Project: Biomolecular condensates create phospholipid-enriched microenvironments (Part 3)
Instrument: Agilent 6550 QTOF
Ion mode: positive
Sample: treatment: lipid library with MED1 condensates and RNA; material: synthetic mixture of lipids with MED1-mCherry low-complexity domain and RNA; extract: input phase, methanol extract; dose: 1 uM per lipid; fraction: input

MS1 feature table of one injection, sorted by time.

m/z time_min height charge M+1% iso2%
728.588 2.16 1.9e4 1 41 -
258.119 2.16 1.2e4 - - -
149.008 2.18 1.1e4 - - -
191.091 2.18 9.9e3 - - -
220.138 2.18 8.7e3 - - -
344.211 2.18 6.8e3 - - -
176.091 2.19 4.1e4 - - -
250.129 2.19 2.0e4 - - -
202.107 2.19 1.9e4 - - -
935.644 2.19 1.0e4 - - -
221.173 2.19 9.3e3 - - -
319.226 2.21 1.9e4 - - -
672.525 2.21 1.3e4 - - -
700.557 2.21 1.2e4 - - -
678.478 2.21 9.1e3 - - -
389.973 2.21 7.4e3 - - -
236.123 2.23 1.4e4 - - -
461.363 2.23 1.2e4 - - -
284.135 2.23 1.1e4 - - -
922.010 2.23 8.6e3 - - -
230.116 2.23 8.5e3 - - -
488.409 2.23 8.2e3 - - -
224.165 2.24 1.8e4 - - -
236.119 2.24 1.3e4 - - -
229.183 2.24 7.4e3 - - -
583.413 2.24 6.2e3 - - -
256.230 2.24 5.8e3 - - -
172.096 2.26 3.3e4 - - -
249.099 2.26 1.6e4 - - -
660.515 2.26 9.4e3 - - -
252.124 2.26 8.8e3 - - -
804.604 2.26 6.7e3 - - -
111.054 2.27 2.8e4 - - -
233.189 2.27 9.8e3 - - -
417.960 2.27 8.1e3 - - -
133.100 2.27 8.1e3 - - -
228.136 2.27 7.1e3 - - -
381.372 2.27 6.4e3 - - -
138.091 2.27 6.2e3 - - -
220.169 2.29 4.1e4 - - -
125.070 2.29 1.8e4 - - -
125.095 2.29 6.2e3 - - -
155.105 2.29 5.8e3 - - -
791.592 2.31 2.7e4 - - -
131.078 2.31 1.9e4 - - -
195.131 2.31 1.3e4 - - -
259.193 2.31 7.8e3 - - -
141.090 2.31 6.4e3 - - -
141.065 2.33 2.4e4 - - -
313.983 2.33 1.6e4 - - -
35.058 2.33 1.2e4 - - -
580.441 2.33 1.2e4 - - -
550.628 2.33 1.2e4 - - -
645.498 2.33 1.1e4 - - -
722.506 2.33 9.8e3 - - -
127.050 2.33 8.0e3 - - -
289.182 2.33 7.8e3 - - -
295.972 2.33 6.8e3 - - -
222.144 2.34 2.5e4 - - -
876.662 2.34 2.2e4 1 46 -
268.014 2.34 9.3e3 - - -
332.051 2.34 8.3e3 - - -
388.394 2.34 8.3e3 - - -
100.075 2.34 8.2e3 - - -
496.508 2.34 6.7e3 - - -
524.537 2.34 6.1e3 - - -
286.114 2.36 1.3e4 - - -
372.350 2.36 9.6e3 - - -
223.150 2.36 8.8e3 - - -
352.309 2.36 7.0e3 - - -
430.439 2.36 5.3e3 - - -
346.346 2.37 2.1e4 - - -
744.583 2.37 1.5e4 1 42 -
538.444 2.37 1.5e4 - - -
251.075 2.37 1.3e4 - - -
305.302 2.37 1.2e4 - - -
344.323 2.37 9.9e3 - - -
382.990 2.37 9.6e3 - - -
64.015 2.37 8.6e3 - - -
402.408 2.37 8.0e3 - - -
349.019 2.37 7.5e3 - - -
468.476 2.37 7.1e3 - - -
131.070 2.39 1.5e4 - - -
265.186 2.39 9.4e3 - - -
362.305 2.39 9.2e3 - - -
368.999 2.39 8.4e3 - - -
71.036 2.39 8.1e3 - - -
228.164 2.39 6.8e3 - - -
240.146 2.41 1.9e4 - - -
862.648 2.41 1.9e4 1 47 -
512.504 2.41 1.8e4 - - -
731.570 2.41 1.8e4 - - -
540.536 2.41 1.6e4 - - -
227.169 2.41 1.6e4 - - -
508.544 2.41 1.3e4 - - -
374.377 2.41 1.3e4 - - -
559.519 2.41 1.0e4 - - -
205.107 2.41 9.4e3 - - -
232.165 2.41 8.4e3 - - -
329.260 2.41 7.2e3 - - -
536.573 2.41 6.8e3 - - -
196.169 2.42 4.1e4 1 16 -
288.181 2.42 3.6e4 - - -
318.315 2.42 3.6e4 - - -
452.482 2.42 3.4e4 - - -
519.488 2.42 3.1e4 1 41 -
517.473 2.42 3.0e4 1 39 -
503.457 2.42 2.7e4 1 37 -
208.133 2.42 2.7e4 - - -
480.513 2.42 2.4e4 - - -
531.489 2.42 2.1e4 1 41 -
190.107 2.42 1.8e4 - - -
545.504 2.42 1.8e4 - - -
547.519 2.42 1.7e4 - - -
163.060 2.42 1.4e4 - - -
245.100 2.42 1.4e4 - - -
776.579 2.42 1.4e4 - - -
123.053 2.42 1.4e4 - - -
207.015 2.42 1.3e4 - - -
346.310 2.42 1.3e4 - - -
262.129 2.42 1.3e4 - - -
320.295 2.42 1.3e4 - - -
216.159 2.42 1.2e4 - - -
376.341 2.42 1.1e4 - - -
229.108 2.42 1.1e4 - - -
505.473 2.42 1.0e4 - - -
308.190 2.42 1.0e4 - - -
344.329 2.42 9.9e3 - - -
716.551 2.42 9.6e3 - - -
245.138 2.42 8.3e3 - - -
188.092 2.42 8.0e3 - - -
346.264 2.42 7.1e3 - - -
374.340 2.42 7.1e3 - - -
388.355 2.42 6.2e3 - - -
230.116 2.42 6.1e3 - - -
320.258 2.44 2.1e4 - - -
482.384 2.44 1.6e4 - - -
292.266 2.44 1.5e4 - - -
334.274 2.44 1.4e4 - - -
483.381 2.44 1.4e4 - - -
306.279 2.44 1.4e4 - - -
326.230 2.44 1.3e4 - - -
267.190 2.44 1.2e4 - - -
195.137 2.44 1.2e4 - - -
334.311 2.44 1.0e4 - - -
221.172 2.44 8.6e3 - - -
198.096 2.44 8.1e3 - - -
151.110 2.44 8.0e3 - - -
113.059 2.44 8.0e3 - - -
440.444 2.44 7.9e3 - - -
397.362 2.44 7.2e3 - - -
189.111 2.44 6.8e3 - - -
318.280 2.46 2.2e4 - - -
359.315 2.46 1.8e4 - - -
331.283 2.46 1.6e4 - - -
270.083 2.46 1.5e4 - - -
278.249 2.46 1.5e4 - - -
292.138 2.46 1.3e4 - - -
394.404 2.46 1.1e4 - - -
704.541 2.46 9.0e3 - - -
342.306 2.46 8.9e3 - - -
322.305 2.46 8.1e3 - - -
303.271 2.46 8.0e3 - - -
583.415 2.46 7.4e3 - - -
370.366 2.46 6.7e3 - - -
384.382 2.46 6.5e3 - - -
298.310 2.47 3.2e4 1 26 -
304.264 2.47 2.5e4 - - -
283.311 2.47 2.4e4 - - -
306.243 2.47 2.1e4 - - -
264.233 2.47 2.0e4 - - -
326.342 2.47 1.5e4 - - -
366.372 2.47 1.4e4 - - -
354.373 2.47 1.2e4 - - -
317.290 2.47 9.9e3 - - -
178.072 2.47 9.7e3 - - -
356.351 2.47 9.0e3 - - -
308.292 2.47 8.9e3 - - -
354.337 2.47 7.7e3 - - -
180.087 2.47 7.4e3 - - -
384.348 2.47 6.3e3 - - -
290.249 2.49 3.2e4 - - -
816.640 2.49 3.1e4 1 51 -
236.201 2.49 2.7e4 - - -
260.236 2.49 2.0e4 - - -
224.129 2.49 1.4e4 - - -
274.253 2.49 1.2e4 - - -
314.275 2.49 1.1e4 - - -
191.105 2.49 1.0e4 - - -
327.254 2.49 1.0e4 - - -
328.319 2.49 8.4e3 - - -
286.242 2.49 8.0e3 - - -
247.214 2.49 7.3e3 - - -
270.279 2.51 4.2e4 - - -
948.719 2.51 3.8e4 1 55 18
276.232 2.51 3.8e4 - - -
149.009 2.51 2.1e4 - - -
276.161 2.51 2.0e4 - - -
282.279 2.51 1.9e4 - - -
135.011 2.51 1.4e4 - - -
